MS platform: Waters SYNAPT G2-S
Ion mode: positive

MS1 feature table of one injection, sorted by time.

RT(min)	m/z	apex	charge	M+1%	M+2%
23.72	237.051	7.1e2	-	-	-
23.72	837.198	5.2e2	-	-	-
23.72	710.172	5.2e2	-	-	-
23.78	984.225	8.3e2	-	-	-
23.78	1131.248	5.5e2	-	-	-
23.79	1097.256	5.9e2	-	-	-
23.79	1132.272	3.9e2	-	-	-
23.79	1171.293	4.7e2	-	-	-
23.79	1059.242	4.5e2	-	-	-
23.80	281.042	3.7e2	-	-	-
23.81	762.188	6.8e2	-	-	-
23.81	487.488	6.2e2	-	-	-
23.81	801.209	5.3e2	-	-	-
23.87	252.029	5.8e2	-	-	-
23.87	115.020	5.0e2	-	-	-
23.87	487.483	4.0e2	-	-	-
23.87	539.139	4.9e2	-	-	-
23.87	337.088	4.4e2	-	-	-
23.87	326.366	3.9e2	-	-	-
23.87	503.030	3.8e2	-	-	-
23.89	308.983	5.7e2	-	-	-
23.89	1099.270	5.5e2	-	-	-
23.89	614.162	5.0e2	-	-	-
23.90	800.215	3.8e2	-	-	-
23.90	1132.258	7.7e2	-	-	-
23.90	550.605	7.1e2	-	-	-
23.90	237.057	6.0e2	-	-	-
23.90	445.077	4.3e2	-	-	-
23.93	497.038	7.7e2	-	-	-
23.94	876.214	5.5e2	-	-	-
23.95	614.152	8.7e2	1	33	-
23.95	242.277	7.8e2	-	-	-
23.95	1172.285	6.9e2	-	-	-
23.95	337.083	5.5e2	-	-	-
23.95	329.000	4.0e2	-	-	-
23.96	152.115	5.6e2	-	-	-
23.96	1169.288	8.1e2	-	-	-
23.96	182.185	4.0e2	-	-	-
23.98	1025.248	5.5e2	-	-	-
23.98	362.359	3.8e2	-	-	-
24.02	910.220	7.1e2	-	-	-
24.02	519.117	4.7e2	-	-	-
24.03	429.071	3.8e2	-	-	-
24.04	1170.282	8.3e2	-	-	-
24.04	1098.268	8.0e2	-	-	-
24.04	751.198	5.3e2	-	-	-
24.04	515.521	4.2e2	-	-	-
24.04	763.182	4.5e2	-	-	-
24.05	252.028	6.2e2	-	-	-
24.05	911.208	3.8e2	-	-	-
24.06	1132.262	6.9e2	-	-	-
24.06	487.485	5.7e2	-	-	-
24.07	689.170	5.6e2	-	-	-
24.12	1025.260	6.2e2	-	-	-
24.12	447.117	4.3e2	-	-	-
24.13	875.236	8.2e2	-	-	-
24.13	762.191	5.6e2	-	-	-
24.13	539.141	5.9e2	-	-	-
24.13	355.059	4.8e2	-	-	-
24.14	1171.293	7.7e2	-	-	-
24.14	836.197	7.2e2	-	-	-
24.14	326.367	3.9e2	-	-	-
24.19	349.098	4.6e2	-	-	-
24.20	984.218	5.5e2	-	-	-
24.20	876.234	4.2e2	-	-	-
24.20	710.168	3.9e2	-	-	-
24.20	1173.283	5.1e2	-	-	-
24.21	1098.251	5.3e2	-	-	-
24.21	240.225	4.8e2	-	-	-
24.21	252.031	4.8e2	-	-	-
24.21	1099.277	4.2e2	-	-	-
24.21	217.044	4.0e2	-	-	-
24.21	710.175	4.8e2	-	-	-
24.21	429.074	3.9e2	-	-	-
24.23	800.212	8.0e2	-	-	-
24.23	466.965	4.0e2	-	-	-
24.23	910.226	4.4e2	-	-	-
24.24	1128.244	5.5e2	1	90	-
24.24	877.224	5.4e2	-	-	-
24.24	985.225	4.1e2	-	-	-
24.27	1171.282	7.8e2	-	-	-
24.27	538.149	6.2e2	-	-	-
24.27	152.114	5.4e2	-	-	-
24.27	1059.242	4.9e2	-	-	-
24.27	429.070	3.9e2	-	-	-
24.27	503.029	3.8e2	-	-	-
24.28	161.041	8.0e2	-	-	-
24.28	751.190	3.8e2	-	-	-
24.29	876.231	5.9e2	-	-	-
24.30	519.117	3.9e2	-	-	-
24.31	1128.272	8.7e2	-	-	-
24.31	550.604	7.6e2	-	-	-
24.31	1172.284	6.2e2	-	-	-
24.31	253.025	7.2e2	-	-	-
24.31	326.366	4.5e2	-	-	-
24.32	1058.244	8.6e2	-	-	-
24.32	285.325	5.0e2	-	-	-
24.39	799.215	6.3e2	-	-	-
24.39	281.042	5.1e2	-	-	-
24.39	362.359	4.0e2	-	-	-
24.44	800.203	6.2e2	-	-	-
24.44	951.237	6.2e2	-	-	-
24.44	96.921	3.8e2	-	-	-
24.44	161.043	6.4e2	-	-	-
24.44	337.084	3.8e2	-	-	-
24.44	1172.287	7.9e2	-	-	-
24.44	763.181	4.1e2	-	-	-
24.45	1099.270	7.3e2	-	-	-
24.45	119.014	6.8e2	-	-	-
24.46	442.164	5.0e2	-	-	-
24.46	1024.244	7.8e2	-	-	-
24.46	1173.296	3.8e2	-	-	-
24.47	1131.248	4.5e2	-	-	-
24.48	801.211	6.2e2	-	-	-
24.48	688.158	5.5e2	-	-	-
24.48	875.234	6.9e2	-	-	-
24.48	1058.255	4.4e2	-	-	-
24.48	1098.277	7.3e2	-	-	-
24.53	1057.235	8.0e2	-	-	-
24.53	230.241	4.9e2	-	-	-
24.54	112.894	5.6e2	-	-	-
24.54	250.071	4.2e2	-	-	-
24.55	802.211	4.3e2	-	-	-
24.56	141.034	6.0e2	-	-	-
24.56	113.004	6.7e2	-	-	-
24.66	801.208	5.4e2	-	-	-
24.70	614.159	7.0e2	-	-	-
24.70	337.088	4.0e2	-	-	-
24.70	279.128	3.7e2	-	-	-
24.70	1058.238	7.8e2	-	-	-
24.70	133.029	4.9e2	-	-	-
24.70	446.035	5.2e2	-	-	-
24.70	910.223	4.9e2	1	83	-
24.71	1098.280	7.0e2	1	51	47
24.71	710.174	4.8e2	-	-	-
24.71	1133.256	3.8e2	-	-	-
24.71	237.053	8.5e2	-	-	-
24.71	329.001	4.0e2	-	-	-
24.71	415.019	3.9e2	-	-	-
24.74	951.242	5.5e2	1	52	-
24.74	1058.244	7.0e2	-	-	-
24.74	464.967	4.9e2	-	-	-
24.74	313.027	3.8e2	-	-	-
24.74	1024.267	4.2e2	-	-	-
24.75	273.006	3.9e2	-	-	-
24.75	876.238	4.3e2	-	-	-
24.76	836.209	4.8e2	-	-	-
24.76	253.027	7.6e2	-	-	-
24.76	877.225	4.7e2	-	-	-
24.77	308.983	7.2e2	-	-	-
24.86	538.148	4.9e2	-	-	-
24.88	517.967	4.3e2	-	-	-
24.89	237.015	3.8e2	-	-	-
24.90	1099.278	4.2e2	1	70	-
24.90	631.086	3.9e2	-	-	-
24.91	1058.256	5.1e2	-	-	-
24.91	1098.255	3.9e2	-	-	-
24.93	355.057	6.1e2	-	-	-
24.93	539.138	4.9e2	-	-	-
24.97	1169.295	5.2e2	-	-	-
